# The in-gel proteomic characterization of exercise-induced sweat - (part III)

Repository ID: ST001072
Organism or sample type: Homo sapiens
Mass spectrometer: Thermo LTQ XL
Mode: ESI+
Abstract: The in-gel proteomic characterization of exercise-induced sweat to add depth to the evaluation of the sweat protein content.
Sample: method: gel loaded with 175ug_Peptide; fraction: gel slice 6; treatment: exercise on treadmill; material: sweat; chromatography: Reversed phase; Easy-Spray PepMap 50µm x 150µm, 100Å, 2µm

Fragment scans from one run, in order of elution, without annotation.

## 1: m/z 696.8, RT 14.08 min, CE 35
**major [above 10% of base peak]** 560.9 583.8 679.8
**minor [below 10%]** 562.0 582.9 602.9 603.9 678.7

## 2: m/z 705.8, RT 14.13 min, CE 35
**major [above 10% of base peak]** 568.8 569.8 590.8 591.8 609.5 611.5 612.1 629.2 661.6 687.0 687.8 689.0 705.9
**minor [below 10%]** 586.7 620.0 621.0 641.8 642.9 667.1 669.4 671.6 677.1

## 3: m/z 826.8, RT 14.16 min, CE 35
**major [above 10% of base peak]** 689.7 690.7 712.0 712.9 732.8 807.8 808.8
**minor [below 10%]** 561.0 707.4 708.4 729.6 730.5 780.5 790.6 826.6

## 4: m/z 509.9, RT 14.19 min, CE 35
**major [above 10% of base peak]** 158.9 372.9 373.9 395.9 414.9 415.9 433.7 490.9 491.8 493.0 509.8
**minor [below 10%]** 394.7 465.0 465.9 489.1

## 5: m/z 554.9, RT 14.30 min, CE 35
**major [above 10% of base peak]** 419.0 441.1 460.8 518.6 535.0 536.3 536.9 537.9 554.5
**minor [below 10%]** 418.0 458.6 461.8 478.6 508.9 516.7

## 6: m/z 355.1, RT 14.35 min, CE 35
**major [above 10% of base peak]** 267.0 285.0 336.9
**minor [below 10%]** 261.0

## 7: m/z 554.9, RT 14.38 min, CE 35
**major [above 10% of base peak]** 419.0 440.9 459.8 460.8 478.7 536.0 536.9 537.8
**minor [below 10%]** 418.3 467.0 477.6 491.7 510.2 511.1 519.0 533.8 534.8

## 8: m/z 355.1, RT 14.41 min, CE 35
**major [above 10% of base peak]** 266.9 285.0 336.8
**minor [below 10%]** 339.0

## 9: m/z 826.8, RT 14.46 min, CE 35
**major [above 10% of base peak]** 689.7 690.8 711.8 712.7 732.8 807.9 808.7
**minor [below 10%]** 544.9 560.8 708.0 730.7 732.1 763.3 826.7

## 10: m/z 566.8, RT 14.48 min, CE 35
**major [above 10% of base peak]** 430.9 453.0 472.8 548.1 548.8
**minor [below 10%]** 530.9 547.0 549.7 566.9

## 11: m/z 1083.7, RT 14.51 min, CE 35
**major [above 10% of base peak]** 555.3 812.9 855.9 947.7 948.7 956.9 969.6 970.4 987.5 988.6 990.6 998.9 1008.6 1011.7 1048.5 1065.7 1066.6 1067.6
**minor [below 10%]** 955.1 971.1 1037.4 1055.9

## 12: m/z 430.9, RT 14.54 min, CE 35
**major [above 10% of base peak]** 159.0 295.0 336.9 342.0 412.8
**minor [below 10%]** 316.8 341.2 343.0 411.7 430.9

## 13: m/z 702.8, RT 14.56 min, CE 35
**major [above 10% of base peak]** 566.2 566.9 588.0 588.9 608.9 684.2 684.8
**minor [below 10%]** 294.9 430.9 608.2 626.6 656.6 658.7 666.8 702.7

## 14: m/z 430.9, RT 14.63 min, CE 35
**major [above 10% of base peak]** 159.0 294.9 336.9 342.0 412.9
**minor [below 10%]** 316.9 340.9 343.1 412.1 430.8

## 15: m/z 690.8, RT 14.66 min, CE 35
**major [above 10% of base peak]** 555.0 575.9 576.9 594.6 596.9 614.4 672.0 672.8
**minor [below 10%]** 502.8 554.0 572.6 627.8 629.7 644.4 645.7 646.6 670.9 673.7 690.5

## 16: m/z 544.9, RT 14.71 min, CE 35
**major [above 10% of base peak]** 159.1 430.9 450.8 508.9 526.3 526.9
**minor [below 10%]** 430.1 448.2 449.9 468.4 524.5 527.9 544.8

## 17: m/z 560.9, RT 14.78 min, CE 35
**major [above 10% of base peak]** 424.9 446.9 466.8 524.7 541.7 542.8 543.7 561.0
**minor [below 10%]** 159.0 424.0 445.9 465.7 467.8 484.4 514.8 516.9 522.8

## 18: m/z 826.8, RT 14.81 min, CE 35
**major [above 10% of base peak]** 689.7 690.9 711.6 712.7 732.8 807.8 808.7
**minor [below 10%]** 560.9 708.6 729.8 730.6 731.6 780.5 790.8 809.7

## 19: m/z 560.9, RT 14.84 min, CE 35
**major [above 10% of base peak]** 425.0 447.0 466.8 524.7 541.9 542.8 560.8
**minor [below 10%]** 159.0 424.0 446.3 484.4 514.7 525.5 532.9 540.9 543.8

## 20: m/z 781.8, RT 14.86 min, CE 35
**major [above 10% of base peak]** 560.9 644.8 645.9 666.8 667.7 685.7 687.8 696.8 705.7 745.6 762.9 763.7 764.7 781.7
**minor [below 10%]** 530.9 550.6 686.7 695.8 717.9 735.7 744.5 762.0

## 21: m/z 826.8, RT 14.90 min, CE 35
**major [above 10% of base peak]** 690.2 691.0 711.7 712.6 732.7 780.6 790.9 808.1 808.8
**minor [below 10%]** 544.8 560.9 696.8 707.8 729.8 750.5 782.7 790.1 806.8 809.8 826.7

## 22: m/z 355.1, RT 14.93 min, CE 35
**major [above 10% of base peak]** 267.0 284.9 336.9
**minor [below 10%]** 339.1

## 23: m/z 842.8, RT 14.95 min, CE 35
**major [above 10% of base peak]** 559.9 560.8 706.0 706.8 727.6 728.7 745.8 746.9 747.9 748.7 806.7 823.7 824.6 825.4
**minor [below 10%]** 592.8 637.8 709.8 766.1 766.8 778.5 796.7 804.6

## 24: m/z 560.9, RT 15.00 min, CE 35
**major [above 10% of base peak]** 425.0 446.9 466.9 541.9 542.9 560.6
**minor [below 10%]** 159.1 424.3 445.9 465.8 484.7 515.9 516.9 540.6

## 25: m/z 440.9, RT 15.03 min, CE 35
**major [above 10% of base peak]** 159.0 325.9 347.0 421.0 422.0 422.9 423.7 440.7
**minor [below 10%]** 304.9 326.9 345.9 361.0

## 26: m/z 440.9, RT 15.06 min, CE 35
**major [above 10% of base peak]** 158.9 303.9 325.8 327.0 346.0 347.0 404.9 421.9 422.8 423.9
**minor [below 10%]** 305.0 345.0 361.1 396.8 420.8 440.9

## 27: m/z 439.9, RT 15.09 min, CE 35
**major [above 10% of base peak]** 303.0 325.8 344.9 345.9 420.9 421.8 439.9
**minor [below 10%]** 158.9 324.8 354.8 371.8 378.9 381.3 403.0 404.0 422.5 423.1

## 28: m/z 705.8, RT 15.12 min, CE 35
**major [above 10% of base peak]** 568.9 569.9 590.8 591.9 610.9 611.9 620.8 659.7 669.9 685.9 687.0 687.8 705.7
**minor [below 10%]** 424.1 609.4 619.8 642.3 661.1 662.0 667.1 685.2 688.8

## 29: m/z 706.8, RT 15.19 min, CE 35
**major [above 10% of base peak]** 570.6 592.1 592.9 612.8 670.7 688.2 688.9
**minor [below 10%]** 569.3 610.4 611.8 613.9 706.9

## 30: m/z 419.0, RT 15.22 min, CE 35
**major [above 10% of base peak]** 304.9 325.0 330.0 400.9 401.9 402.9 418.6
**minor [below 10%]** 324.4 329.1 342.5 382.9 390.6 399.9

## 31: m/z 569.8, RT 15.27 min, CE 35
**major [above 10% of base peak]** 454.9 455.8 472.8 474.8 475.9 550.9 551.8 552.7 569.9
**minor [below 10%]** 432.7 434.0 476.8 525.9 532.8 549.8

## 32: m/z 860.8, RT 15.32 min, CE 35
**major [above 10% of base peak]** 724.0 724.9 745.6 746.7 765.8 766.7 814.7 824.3 841.6 842.6 843.5
**minor [below 10%]** 578.8 702.2 763.7 764.8 797.8 799.1 813.5 822.4 832.1 840.7 860.8

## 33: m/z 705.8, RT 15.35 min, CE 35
**major [above 10% of base peak]** 569.0 569.8 590.9 591.9 609.9 611.1 611.8 629.6 669.8 685.7 686.9 687.8 688.9 705.7
**minor [below 10%]** 423.9 529.1 590.3 609.1 617.3 620.9 643.2 668.5

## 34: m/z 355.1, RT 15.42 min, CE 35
**major [above 10% of base peak]** 267.0 285.0 336.9
**minor [below 10%]** 260.9

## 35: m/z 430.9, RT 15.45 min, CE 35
**major [above 10% of base peak]** 159.0 294.8 336.9 342.0 412.9
**minor [below 10%]** 316.9 340.8 343.1 412.1 414.0 430.8

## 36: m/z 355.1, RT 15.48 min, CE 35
**major [above 10% of base peak]** 267.0 285.0 336.8
**minor [below 10%]** 260.9 337.8 339.0 354.8

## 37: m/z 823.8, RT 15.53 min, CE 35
**major [above 10% of base peak]** 686.9 687.8 708.7 709.7 727.8 804.6 805.7 823.6
**minor [below 10%]** 619.7 697.7 727.1 729.3 729.9 777.8 780.0 787.1 806.8

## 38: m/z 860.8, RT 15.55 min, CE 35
**major [above 10% of base peak]** 723.8 724.7 745.6 746.7 763.8 764.6 765.7 766.6 824.1 824.9 841.5 842.6 860.7
**minor [below 10%]** 430.9 655.8 728.5 757.3 797.1 813.9 814.9 822.9 839.8

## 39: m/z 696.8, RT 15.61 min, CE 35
**major [above 10% of base peak]** 560.4 561.0 582.8 602.7 678.7
**minor [below 10%]** 581.9 600.3 620.5 679.8

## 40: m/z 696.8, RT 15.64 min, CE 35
**major [above 10% of base peak]** 560.9 582.9 602.8 678.8
**minor [below 10%]** 582.1 678.0 679.6 696.8

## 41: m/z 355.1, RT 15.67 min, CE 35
**major [above 10% of base peak]** 267.0 284.9 336.8
**minor [below 10%]** 339.1 354.8

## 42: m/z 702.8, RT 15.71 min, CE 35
**major [above 10% of base peak]** 566.4 567.0 587.8 588.9 608.7 656.8 666.4 683.6 684.7 702.7
**minor [below 10%]** 294.7 430.9 532.0 565.0 584.7 606.9 626.6 632.6 642.3 657.9 667.0 685.7

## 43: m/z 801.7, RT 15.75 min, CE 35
**major [above 10% of base peak]** 664.8 665.8 686.8 687.8 705.4 706.9 707.8 765.3 782.6 783.6
**minor [below 10%]** 528.8 597.9 664.1 704.1 715.9 738.8 755.3 756.5 763.8 766.1 781.5 784.8

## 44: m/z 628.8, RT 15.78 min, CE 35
**major [above 10% of base peak]** 424.8 491.8 493.0 513.6 514.9 534.0 534.8 565.2 609.7 610.7 611.7 628.7
**minor [below 10%]** 514.3 532.6 543.8 552.4 572.0 582.8 583.9 590.8 591.9 592.9

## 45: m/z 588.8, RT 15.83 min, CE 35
**major [above 10% of base peak]** 452.4 453.1 475.0 494.3 495.0 552.9 568.9 570.3 570.9 571.8 588.7
**minor [below 10%]** 439.0 470.6 474.3 493.1 512.4 525.7 531.0 534.9 544.1 545.2 550.6

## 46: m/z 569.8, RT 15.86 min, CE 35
**major [above 10% of base peak]** 433.0 454.9 456.0 472.9 474.9 475.9 533.8 551.0 551.9 552.9 570.0
**minor [below 10%]** 434.1 473.8 523.5 524.7 525.9 528.6 531.8 540.2 549.4

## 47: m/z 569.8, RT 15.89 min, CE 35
**major [above 10% of base peak]** 454.9 456.0 474.8 475.9 533.8 551.1 551.8 552.8 569.9
**minor [below 10%]** 432.9 433.8 437.7 472.1 472.9 473.7 492.9 506.9 525.3 549.7

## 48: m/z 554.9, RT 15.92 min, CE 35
**major [above 10% of base peak]** 441.0 460.8 518.6 535.9 536.8 537.8 554.7
**minor [below 10%]** 418.0 418.9 424.9 440.3 459.7 478.4 496.3 508.7 513.9 516.6 534.9

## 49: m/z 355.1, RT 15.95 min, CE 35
**major [above 10% of base peak]** 267.1 285.0 336.8

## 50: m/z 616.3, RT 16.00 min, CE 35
**major [above 10% of base peak]** 373.4 390.2 424.3 442.1 479.8 501.8 521.8 522.8 539.4 597.7 598.5 599.5
**minor [below 10%]** 372.1 519.5 520.6 570.1 571.8 572.4 577.8 579.9 588.0 596.0

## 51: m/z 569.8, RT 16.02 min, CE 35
**major [above 10% of base peak]** 454.8 455.8 472.8 474.8 475.9 551.2 551.9 552.7 569.7
**minor [below 10%]** 432.7 433.9 473.8 477.3 493.1 523.9 526.0 533.8 549.2 550.4

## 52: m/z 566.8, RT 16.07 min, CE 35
**major [above 10% of base peak]** 430.8 452.0 453.0 472.2 472.9 547.9 548.8 550.0 566.8
**minor [below 10%]** 521.2 523.0 530.9

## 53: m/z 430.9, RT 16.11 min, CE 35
**major [above 10% of base peak]** 158.9 294.8 316.8 336.9 342.0 343.1 412.8
**minor [below 10%]** 340.9 374.9 411.5 413.9 430.9

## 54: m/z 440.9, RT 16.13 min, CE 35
**major [above 10% of base peak]** 158.9 325.8 346.9 421.9 422.8 423.7 440.6
**minor [below 10%]** 326.9 345.8 395.9 396.8 403.8 404.7

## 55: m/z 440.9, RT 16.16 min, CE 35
**major [above 10% of base peak]** 158.9 326.0 345.9 346.8 397.0 421.8 422.9 423.9 440.8
**minor [below 10%]** 305.0 327.0 343.7 354.8 360.9 396.3 399.4 405.8 410.8

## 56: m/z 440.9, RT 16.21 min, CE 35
**major [above 10% of base peak]** 159.0 325.8 347.0 421.8 422.9 423.9 440.7
**minor [below 10%]** 303.8 304.9 343.1 345.9 382.9 396.2 404.8 420.3 432.3

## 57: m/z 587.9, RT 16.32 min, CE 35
**major [above 10% of base peak]** 473.7 491.8 493.0 494.0 541.7 551.6 568.2 569.2 569.9 570.9 587.6
**minor [below 10%]** 451.2 451.9 459.9 503.0 511.6 523.7 524.9 536.9 543.0 543.9 550.0

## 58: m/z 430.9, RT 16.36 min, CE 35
**major [above 10% of base peak]** 159.0 294.9 316.9 336.9 341.1 342.2 343.0 412.0 412.8 430.9
**minor [below 10%]** 335.7 359.0 374.9 411.0 413.8

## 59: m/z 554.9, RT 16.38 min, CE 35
**major [above 10% of base peak]** 419.0 441.0 460.1 460.9 510.8 536.1 536.9 537.9 555.0
**minor [below 10%]** 424.9 440.0 443.1 478.2 478.9 496.8 513.1 518.8 524.8 526.1 535.0 539.3 545.5

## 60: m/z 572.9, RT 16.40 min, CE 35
**major [above 10% of base peak]** 436.8 458.8 478.8 536.8 554.0 554.9 572.6
**minor [below 10%]** 476.9 477.7 488.0 496.4 509.9 528.7 553.0 555.9 563.6

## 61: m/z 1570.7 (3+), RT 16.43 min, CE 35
**major [above 10% of base peak]** 1030.8 1365.8 1523.2 1525.7 1552.7 1573.0

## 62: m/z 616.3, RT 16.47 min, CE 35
**major [above 10% of base peak]** 373.1 390.3 424.2 442.2 479.8 501.8 521.9 522.8 572.1 598.0 599.1 615.9
**minor [below 10%]** 406.1 502.8 539.3 540.0 554.6 555.8 563.7 580.0 581.2 597.1

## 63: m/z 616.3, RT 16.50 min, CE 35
**major [above 10% of base peak]** 373.2 390.3 424.2 442.2 502.0 521.7 522.9 572.3 579.6 597.5 598.2 599.2
**minor [below 10%]** 311.2 479.7 519.6 520.5 538.5 539.7 554.0 564.5 580.9 596.0
